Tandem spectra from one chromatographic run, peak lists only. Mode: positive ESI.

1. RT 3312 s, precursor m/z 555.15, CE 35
m/z	Relative
361.06	10000
537.02	543

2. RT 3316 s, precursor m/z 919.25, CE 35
m/z	Relative
287.08	10000

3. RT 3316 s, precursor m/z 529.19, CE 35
m/z	Relative
212.32	2903
244.89	2322
280.99	4028
329.15	7563
348.97	5010
352.94	3555
355.00	3176
383.15	2964
397.33	5059
420.04	3174
441.43	3770
465.94	6670
466.82	4058
469.49	2793
483.31	3059
485.29	4902
493.26	3174
497.57	2435
499.05	7539
508.88	2905
511.06	10000
513.00	2676

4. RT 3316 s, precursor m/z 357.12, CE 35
m/z	Relative
176.92	4131
194.97	585
311.02	851
315.55	491
321.16	1477
327.15	497
338.43	1390
339.24	10000

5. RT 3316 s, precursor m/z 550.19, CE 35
m/z	Relative
195.04	1621
284.20	2234
302.11	2075
313.24	2206
319.56	2439
329.05	1583
338.83	3955
371.14	2013
396.01	1981
418.60	1395
434.52	1443
449.46	4062
461.26	1913
468.18	1647
503.71	5298
505.12	3694
513.32	1404
514.16	2676
515.17	1594
531.07	4558
532.18	10000
532.93	1669

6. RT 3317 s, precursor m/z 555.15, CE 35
m/z	Relative
361.08	10000

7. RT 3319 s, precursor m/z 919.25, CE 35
m/z	Relative
287.04	10000

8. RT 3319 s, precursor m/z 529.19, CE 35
m/z	Relative
221.29	1660
223.91	1494
227.14	2605
266.97	2008
281.17	1660
298.90	1066
314.20	1044
341.13	1324
352.99	1384
367.97	1097
372.23	1298
382.37	2681
393.51	1669
397.40	1477
411.37	1238
422.07	1589
437.24	1754
483.17	3079
485.15	2471
511.36	10000
512.91	4121
528.96	1199

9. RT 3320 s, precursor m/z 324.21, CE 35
m/z	Relative
268.14	10000

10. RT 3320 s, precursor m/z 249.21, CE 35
m/z	Relative
100.95	585
114.83	3550
116.99	1241
172.94	10000
175.03	789
231.03	1868

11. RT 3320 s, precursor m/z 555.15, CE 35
m/z	Relative
361.07	10000
537.12	574

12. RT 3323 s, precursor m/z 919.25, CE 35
m/z	Relative
287.01	10000

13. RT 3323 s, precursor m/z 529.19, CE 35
m/z	Relative
171.07	1649
249.71	2639
292.62	1783
335.28	1462
354.93	1743
367.35	4722
381.14	1124
384.26	1232
419.22	1348
450.51	1281
457.33	1310
468.33	1421
469.62	1129
479.33	3447
480.93	1486
488.08	1616
502.27	1231
509.26	1231
510.54	5566
511.43	10000
520.38	2515
523.12	2549

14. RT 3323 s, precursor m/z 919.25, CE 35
m/z	Relative
287.03	10000
288.14	2462

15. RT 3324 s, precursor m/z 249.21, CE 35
m/z	Relative
100.88	522
114.82	2781
116.96	1116
172.97	10000
175.02	848
230.97	1355

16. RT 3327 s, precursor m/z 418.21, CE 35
m/z	Relative
134.98	10000
151.92	1464
230.97	844
248.93	1154
283.97	6333
337.15	667
354.63	411
355.29	1187
400.03	605

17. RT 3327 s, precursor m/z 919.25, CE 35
m/z	Relative
287.02	10000
288.06	2708

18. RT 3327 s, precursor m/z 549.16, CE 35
m/z	Relative
178.83	1069
181.12	1301
267.29	1100
288.11	2629
313.09	2915
352.15	1372
353.18	10000
355.07	1846
372.93	1725
384.97	1122
395.22	1683
427.09	3784
432.09	1975
440.81	1150
451.85	1141
474.31	1287
475.23	3530
489.62	1241
503.28	2350
505.53	3611
524.30	1042
531.06	8726

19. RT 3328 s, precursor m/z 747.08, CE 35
m/z	Relative
288.11	2751
288.82	1476
316.35	2078
402.03	1797
425.21	842
513.14	1737
542.85	1945
562.09	1802
573.57	1906
575.39	3142
581.10	2581
585.20	10000
599.27	5234
629.21	2249
643.65	2413
663.07	4290
703.17	4407
716.32	3132
718.65	3955
720.78	4160
728.18	4849
729.30	7065

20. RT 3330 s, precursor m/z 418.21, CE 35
m/z	Relative
126.88	600
134.96	10000
151.95	1442
230.92	1493
248.95	1367
284.08	8184
355.17	826

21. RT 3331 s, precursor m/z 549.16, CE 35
m/z	Relative
175.19	1198
177.06	1333
179.03	867
206.83	839
230.82	795
233.15	1257
251.00	1929
289.20	993
309.66	2292
318.26	1366
353.04	4802
355.07	1022
372.38	920
391.02	1227
416.84	1125
418.60	1174
468.90	889
505.20	867
516.80	1744
521.10	1915
530.26	3291
531.28	10000

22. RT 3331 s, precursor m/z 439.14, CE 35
m/z	Relative
237.16	513
303.01	854
305.06	2140
326.84	401
351.49	440
353.23	1316
361.27	464
381.24	466
393.47	1077
395.17	10000
397.81	461
420.22	723
421.24	1398
422.32	3188

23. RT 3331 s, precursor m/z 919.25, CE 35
m/z	Relative
287.03	10000
288.11	2561

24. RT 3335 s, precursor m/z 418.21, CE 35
m/z	Relative
135.00	8916
151.97	965
230.84	983
248.25	418
248.92	1661
284.02	10000
355.14	418

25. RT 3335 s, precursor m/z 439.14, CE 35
m/z	Relative
195.13	408
302.90	981
305.08	1373
322.36	465
353.25	635
395.17	10000
403.04	414
421.25	1247
422.23	1151
429.37	718

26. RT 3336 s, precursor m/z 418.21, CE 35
m/z	Relative
134.99	10000
135.96	7603
151.89	920
152.96	986
230.78	1208
232.05	635
248.92	2607
249.99	1294
284.03	8350
285.08	8613
337.30	438
355.06	679
356.06	991
401.34	764

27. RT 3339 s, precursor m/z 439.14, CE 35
m/z	Relative
195.05	498
289.09	466
303.15	1285
305.03	1499
313.02	605
353.24	971
395.14	10000
420.38	609
421.22	1686
422.27	712
430.03	652

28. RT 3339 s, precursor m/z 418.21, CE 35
m/z	Relative
135.04	7324
135.97	7305
151.95	670
152.94	714
230.77	650
231.90	743
248.92	1709
249.94	1349
284.05	10000
285.10	8745
355.12	591
356.22	459
398.72	430
401.23	905

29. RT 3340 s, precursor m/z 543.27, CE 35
m/z	Relative
234.13	738
250.98	10000
275.26	3257
293.15	6987
525.33	1139

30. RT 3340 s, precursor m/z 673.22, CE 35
m/z	Relative
204.28	1089
224.32	3972
311.84	2454
312.95	4285
322.24	2192
353.95	4834
372.22	7056
372.99	10000
450.19	1868
455.35	2031
481.24	1184
533.32	1227
534.83	1892
537.16	1296
543.91	1298
585.57	1696
600.95	1035
611.19	1124
626.76	1682
629.55	1110
654.31	2338
655.06	5859

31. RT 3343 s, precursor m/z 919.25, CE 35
m/z	Relative
287.10	10000

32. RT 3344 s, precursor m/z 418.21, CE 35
m/z	Relative
126.88	492
134.93	7314
135.96	6475
151.93	548
153.07	515
230.59	773
248.89	1611
249.97	1365
266.89	419
283.99	10000
285.08	9380
355.16	608
401.20	534

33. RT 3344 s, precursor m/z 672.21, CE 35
m/z	Relative
191.00	638
192.99	484
208.71	473
223.05	3718
250.98	739
298.72	622
312.00	9028
353.13	2052
371.38	960
372.00	10000
381.15	1331
413.19	1818
491.02	1030
493.37	815
534.23	895
612.42	518
653.57	1525

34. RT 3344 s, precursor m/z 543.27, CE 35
m/z	Relative
234.01	776
251.01	10000
275.21	3953
293.19	5903
525.36	592

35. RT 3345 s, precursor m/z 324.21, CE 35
m/z	Relative
268.13	10000

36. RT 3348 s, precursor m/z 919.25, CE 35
m/z	Relative
287.02	10000

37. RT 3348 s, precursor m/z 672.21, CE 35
m/z	Relative
222.95	3967
250.83	1087
299.08	1143
311.87	5850
353.23	3066
371.98	10000
381.09	479
413.09	2524
486.10	817
491.10	675
533.94	648
551.08	474
597.15	656
627.15	472
643.30	648
653.11	765

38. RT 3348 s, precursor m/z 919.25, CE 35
m/z	Relative
287.08	10000
288.12	2908

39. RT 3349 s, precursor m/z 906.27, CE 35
m/z	Relative
306.92	458
308.18	848
339.21	3601
346.35	455
393.08	959
429.13	406
468.08	4417
476.82	844
531.18	1757
573.22	1268
605.97	10000
767.42	1091
768.13	7510
851.70	719

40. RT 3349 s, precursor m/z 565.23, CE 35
m/z	Relative
190.20	1072
242.97	956
256.01	905
257.06	10000
269.11	4797
299.13	1787
341.14	1998
364.80	1736
371.30	1099
383.27	2372
385.23	2207
419.24	896
435.20	863
491.81	1492
504.53	866
507.52	1066
516.85	1119
529.00	2002
535.36	1624
546.30	1882
547.13	4150
547.79	1899

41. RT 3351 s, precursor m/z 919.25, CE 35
m/z	Relative
287.04	10000

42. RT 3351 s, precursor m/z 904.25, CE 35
m/z	Relative
287.05	1073
290.22	476
308.10	1113
322.89	1029
339.15	3442
393.28	628
429.19	532
429.94	547
468.11	7349
477.12	939
530.07	408
531.11	458
573.10	992
605.93	10000
767.92	8052
777.11	931
831.32	594
887.42	493

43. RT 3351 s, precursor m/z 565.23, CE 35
m/z	Relative
244.94	959
255.01	851
257.04	10000
269.12	3154
281.12	1152
299.11	1100
323.10	1411
337.09	869
340.97	2507
367.26	922
383.14	3987
384.93	881
389.05	1495
400.95	854
403.11	2427
501.05	881
510.78	976
521.19	1271
529.07	3506
546.46	1973
547.32	2979
548.34	1240

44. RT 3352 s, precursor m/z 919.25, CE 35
m/z	Relative
287.04	10000
288.11	2362

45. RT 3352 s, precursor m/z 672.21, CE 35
m/z	Relative
199.10	856
209.05	934
223.07	2137
251.08	1054
264.04	541
312.16	6128
353.30	1827
357.04	413
371.95	10000
413.06	2418
439.51	582
486.44	564
503.28	431
537.66	986
542.11	508
551.04	576
625.83	759
627.87	604
641.22	497
643.24	529
653.44	1737
654.33	533

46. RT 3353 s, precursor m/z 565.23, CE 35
m/z	Relative
257.15	10000
269.15	5034
271.23	567
281.17	1095
299.05	594
310.99	594
323.06	1587
341.26	3240
345.03	613
365.25	840
367.12	1875
383.20	2974
384.68	601
389.13	714
401.14	1047
403.11	2009
518.44	820
521.17	821
527.63	1032
528.84	1088
546.98	4365
556.77	848

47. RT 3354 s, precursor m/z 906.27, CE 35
m/z	Relative
287.05	756
308.27	822
323.10	638
339.12	3762
393.12	1028
429.03	413
461.05	1214
468.14	7754
476.94	1384
531.01	1162
573.21	756
606.08	10000
767.89	7207
768.55	645
799.63	585
800.56	447
816.65	417
870.36	454

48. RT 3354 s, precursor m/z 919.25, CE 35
m/z	Relative
287.06	10000
288.07	2922

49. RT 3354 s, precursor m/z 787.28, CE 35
m/z	Relative
287.19	10000
353.14	2389
375.28	3508
382.03	1329
397.56	5713
463.20	720
557.34	1597
624.97	2378
632.94	722
649.12	2754
696.90	4116
714.26	7441
743.85	599
750.75	2563
768.76	4202
769.54	474
787.49	1439

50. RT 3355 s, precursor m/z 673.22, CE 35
m/z	Relative
240.07	2343
311.44	3594
312.13	6938
313.31	4048
353.32	6089
354.20	7656
371.60	4033
372.91	6685
389.56	1562
395.46	2805
413.40	1782
425.02	2440
443.17	1649
467.17	1659
529.39	5288
535.01	5308
541.47	2465
553.11	1848
587.00	1599
598.15	3484
636.86	10000
655.33	7666

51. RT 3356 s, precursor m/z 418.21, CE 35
m/z	Relative
126.93	477
134.96	10000
151.94	814
230.87	972
248.27	519
249.04	1261
284.09	9414
337.30	404
355.13	773

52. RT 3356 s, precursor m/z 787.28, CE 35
m/z	Relative
287.23	10000
437.36	692
455.34	1313
533.07	905
557.19	854
582.51	763
584.77	823
607.25	3213
614.70	640
625.35	2683
634.99	1917
639.60	2761
649.11	1490
661.59	662
700.96	509
719.38	1464
724.11	3540
745.53	1154

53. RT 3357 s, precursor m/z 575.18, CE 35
m/z	Relative
206.96	1042
546.52	406
556.41	1230
557.12	10000
558.50	520

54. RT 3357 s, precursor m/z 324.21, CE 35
m/z	Relative
268.12	10000

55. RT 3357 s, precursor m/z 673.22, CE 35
m/z	Relative
196.04	2517
224.09	3672
231.26	3054
313.05	4485
339.98	2930
413.07	3350
479.22	2834
487.51	6167
530.87	3174
539.26	2227
541.35	4297
546.35	5913
579.11	3711
595.34	6172
623.19	3584
628.63	4434
629.24	8101
631.55	4773
636.72	3093
637.73	10000
646.13	5581
655.01	5254

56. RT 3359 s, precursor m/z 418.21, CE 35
m/z	Relative
126.99	486
135.06	10000
152.02	1335
231.11	793
248.73	1559
283.96	7725
337.14	426
355.13	1136
383.10	544
400.02	673

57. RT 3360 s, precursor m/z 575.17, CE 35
m/z	Relative
207.08	1349
445.04	649
451.15	996
478.36	403
527.67	782
538.24	472
541.34	494
557.08	10000

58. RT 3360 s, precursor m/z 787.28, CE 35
m/z	Relative
287.14	4272
288.15	4961
301.28	1017
462.22	1611
470.11	4023
511.52	4526
514.30	10000
538.18	5615
539.30	8154
598.88	7505
607.23	1913
640.59	2822
643.20	2405
668.29	3010
679.37	2219
696.57	5029
732.20	7671
740.84	6655
768.86	3010
769.64	2817

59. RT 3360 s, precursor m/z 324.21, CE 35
m/z	Relative
268.11	10000

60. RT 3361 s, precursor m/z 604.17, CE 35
m/z	Relative
176.93	723
298.98	618
363.01	10000
392.95	1772
460.13	450
516.95	419
523.09	655
538.42	789
584.53	476
586.31	2478

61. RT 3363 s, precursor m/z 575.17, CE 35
m/z	Relative
206.97	1316
426.23	496
427.34	448
554.14	429
555.16	412
556.64	1267
557.27	10000

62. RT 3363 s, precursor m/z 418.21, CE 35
m/z	Relative
134.93	10000
151.85	1497
230.89	1025
248.03	626
249.00	1770
284.07	7979
337.17	811
355.10	1943
369.24	595
400.44	1707

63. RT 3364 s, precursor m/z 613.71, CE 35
m/z	Relative
273.07	3230
332.66	3469
342.70	3298
353.36	2827
355.87	1945
421.24	2654
433.15	2966
447.35	4895
450.35	4502
467.35	1875
471.01	2177
484.06	2369
485.18	6099
527.29	3696
539.17	3560
555.63	1893
556.89	2632
574.14	2734
578.21	2100
581.58	3774
585.58	3901
595.32	10000

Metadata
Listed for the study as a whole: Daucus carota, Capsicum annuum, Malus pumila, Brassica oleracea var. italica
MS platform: LTQ-FT (Thermo Fisher Scientific)
Sample: organism: Daucus carota; isolate: KDRI2022_SE62_KP004; tissue: root
Project: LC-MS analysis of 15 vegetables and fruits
